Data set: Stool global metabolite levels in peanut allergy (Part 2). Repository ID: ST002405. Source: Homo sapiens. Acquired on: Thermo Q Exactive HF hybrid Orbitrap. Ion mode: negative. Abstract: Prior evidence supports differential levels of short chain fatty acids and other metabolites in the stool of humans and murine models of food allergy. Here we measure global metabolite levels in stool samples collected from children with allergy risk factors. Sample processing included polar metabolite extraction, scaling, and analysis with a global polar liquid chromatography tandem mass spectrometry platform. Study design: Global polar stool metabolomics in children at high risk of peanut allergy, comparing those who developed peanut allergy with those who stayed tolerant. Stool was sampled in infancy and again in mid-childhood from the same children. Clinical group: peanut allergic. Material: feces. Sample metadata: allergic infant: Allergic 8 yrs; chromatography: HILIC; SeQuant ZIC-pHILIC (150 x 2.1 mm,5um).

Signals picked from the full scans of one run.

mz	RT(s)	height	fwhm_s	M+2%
170.082	278	6.4e4	30	-
361.114	278	6.3e4	19	-
107.933	278	5.3e4	9	-
137.024	278	5.2e4	18	-
214.832	278	3.9e4	17	-
205.867	278	3.8e4	9	-
145.050	278	3.6e4	15	-
123.901	279	1.7e5	14	-
105.935	279	1.2e5	14	-
196.866	279	8.0e4	11	-
87.008	279	5.0e4	13	-
125.900	279	4.7e4	32	-
304.078	279	4.6e4	19	-
157.050	279	3.9e4	16	-
169.098	279	3.9e4	20	-
203.869	279	3.6e4	10	-
176.038	279	3.4e4	14	-
241.083	280	1.8e5	25	-
116.934	280	1.5e5	15	-
273.062	280	1.5e5	35	-
213.040	280	3.8e4	33	-
171.066	280	3.4e4	14	-
189.040	281	7.5e4	15	-
416.820	281	7.2e4	27	-
171.102	281	6.3e4	27	-
131.071	281	3.8e4	13	-
198.040	283	2.0e5	23	-
75.008	283	7.7e4	34	-
129.055	283	7.0e4	15	-
209.081	283	3.5e4	19	-
285.072	283	3.4e4	20	-
144.045	283	3.3e4	15	-
96.969	284	9.3e4	44	-
189.030	284	4.0e4	18	-
95.979	285	3.9e4	12	-
127.076	285	3.8e4	15	-
138.055	285	3.8e4	13	-
87.058	288	2.1e5	5	-
101.078	288	1.4e5	11	-
115.076	288	8.1e4	9	-
91.039	288	4.1e4	16	-
103.998	288	3.9e4	29	-
123.901	289	8.7e4	10	-
87.008	289	5.5e4	29	-
255.051	289	5.5e4	30	-
189.075	289	5.0e4	30	-
187.025	289	3.4e4	13	-
91.054	290	1.1e5	12	-
116.071	290	7.4e4	14	-
286.177	290	4.7e4	8	-
115.039	290	4.2e4	8	-
159.029	290	3.4e4	26	-
152.082	291	1.5e5	22	-
113.024	291	7.7e4	25	-
209.081	291	4.1e4	22	-
154.087	291	3.9e4	9	-
132.045	291	3.5e4	22	-
114.935	293	1.0e5	13	-
83.013	293	8.9e4	12	-
170.082	293	6.7e4	11	-
149.081	293	5.1e4	6	-
172.061	293	4.2e4	27	-
174.023	293	3.8e4	21	-
176.038	293	3.4e4	18	-
87.014	294	5.5e4	5	-
129.091	294	3.5e4	35	-
111.019	295	7.1e4	12	-
172.061	295	5.5e4	48	-
90.027	295	4.3e4	27	-
199.076	295	4.1e4	53	-
210.040	295	3.4e4	22	-
207.066	295	3.3e4	13	-
215.092	297	6.6e4	48	-
183.102	297	5.7e4	11	-
107.035	297	5.5e4	9	-
279.135	297	4.5e4	50	-
83.024	297	4.2e4	12	-
240.087	297	4.1e4	28	-
294.098	297	3.9e4	25	-
124.039	297	3.9e4	16	-
139.039	297	3.8e4	22	-
166.050	297	3.8e4	11	-
245.066	298	8.0e4	9	-
267.051	298	8.0e4	12	-
138.055	298	7.5e4	13	-
149.081	298	7.2e4	11	-
241.071	298	6.7e4	13	-
287.186	298	6.0e4	20	-
245.103	298	5.5e4	6	-
270.070	298	5.4e4	19	-
203.128	298	4.7e4	57	-
244.082	298	4.7e4	35	-
477.249	298	4.5e4	22	-
143.034	298	4.5e4	45	-
225.135	298	4.5e4	11	-
340.139	298	4.2e4	16	-
157.123	300	1.3e5	47	-
115.076	300	1.1e5	17	-
215.103	300	9.7e4	12	-
343.093	300	9.0e4	28	-
195.066	300	8.5e4	35	-
211.061	300	8.2e4	7	-
91.039	300	7.1e4	12	-
85.028	300	5.9e4	7	-
345.119	300	5.6e4	35	-
74.990	300	5.4e4	32	-
272.161	300	5.2e4	9	-
174.022	300	4.9e4	11	-
324.108	300	4.8e4	12	-
86.024	300	4.4e4	4	-
183.065	301	8.5e4	16	-
114.068	301	8.1e4	11	-
80.011	301	7.9e4	8	-
129.055	301	7.8e4	20	-
243.087	301	7.4e4	10	-
120.020	301	6.9e4	11	-
169.050	301	6.2e4	16	-
151.039	301	5.9e4	35	-
273.077	301	5.7e4	7	-
230.139	301	5.4e4	12	-
243.029	302	1.6e5	19	-
121.029	302	1.3e5	15	-
252.087	302	9.9e4	21	-
238.120	304	1.5e5	22	-
197.045	304	1.3e5	23	-
88.039	304	6.8e4	25	-
77.942	304	5.8e4	7	-
121.784	304	3.4e4	15	-
247.082	304	3.3e4	20	-
161.045	305	2.0e5	28	-
107.879	305	4.8e4	19	-
302.172	306	9.1e4	5	-
271.155	306	3.5e4	9	-
86.362	306	3.5e4	31	-
133.050	307	1.3e5	13	-
259.155	307	9.6e4	7	-
156.065	307	7.7e4	7	-
154.087	307	7.0e4	11	-
155.045	309	9.2e4	12	-
176.071	309	9.2e4	7	-
116.071	309	7.6e4	38	-
231.087	309	7.2e4	5	-
190.017	309	5.9e4	17	-
193.994	310	1.8e5	20	-
161.045	310	1.6e5	14	-
150.097	310	1.4e5	30	-
138.055	310	1.4e5	7	-
114.055	310	1.1e5	8	-
149.060	310	9.2e4	9	-
270.047	310	8.7e4	10	-
131.034	310	8.4e4	11	-
193.053	310	7.9e4	8	-
273.097	310	7.3e4	11	-
96.226	310	6.8e4	16	-
70.696	310	3.8e4	25	-
216.510	310	3.7e4	11	-
215.056	311	1.8e5	10	-
150.096	311	1.5e5	16	-
193.050	311	1.1e5	7	-
301.202	311	1.0e5	11	-
96.228	311	6.6e4	22	-
99.044	311	5.0e4	10	-
272.125	311	3.9e4	20	-
157.123	313	1.2e5	12	-
171.102	313	1.1e5	36	-
71.013	313	1.0e5	8	-
101.023	313	9.8e4	17	-
155.034	313	8.4e4	8	-
287.186	313	4.1e4	18	-
77.435	313	3.8e4	11	-
181.050	314	1.4e5	23	-
171.029	314	1.0e5	7	-
305.087	314	1.0e5	6	-
165.559	314	8.1e4	12	-
88.039	314	7.9e4	11	-
200.092	314	4.2e4	22	-
77.827	314	3.5e4	22	-
211.072	314	3.5e4	20	-
129.055	316	9.6e4	16	-
107.882	316	8.8e4	14	-
159.071	316	7.0e4	17	-
121.790	316	3.9e4	13	-
331.118	317	1.5e5	24	-
175.097	317	1.2e5	12	-
86.365	317	8.3e4	18	-
291.144	317	7.1e4	15	-
107.880	317	6.8e4	23	-
77.944	317	5.6e4	11	-
138.568	317	3.9e4	11	-
87.066	317	3.7e4	18	-
90.026	317	3.6e4	11	-
70.699	317	3.5e4	20	-
184.482	317	3.5e4	16	-
121.785	317	3.3e4	19	-
121.029	319	1.5e5	9	-
213.076	319	1.5e5	33	-
157.061	319	1.4e5	16	-
130.086	319	1.4e5	26	-
217.108	319	1.1e5	36	-
155.046	319	1.0e5	11	-
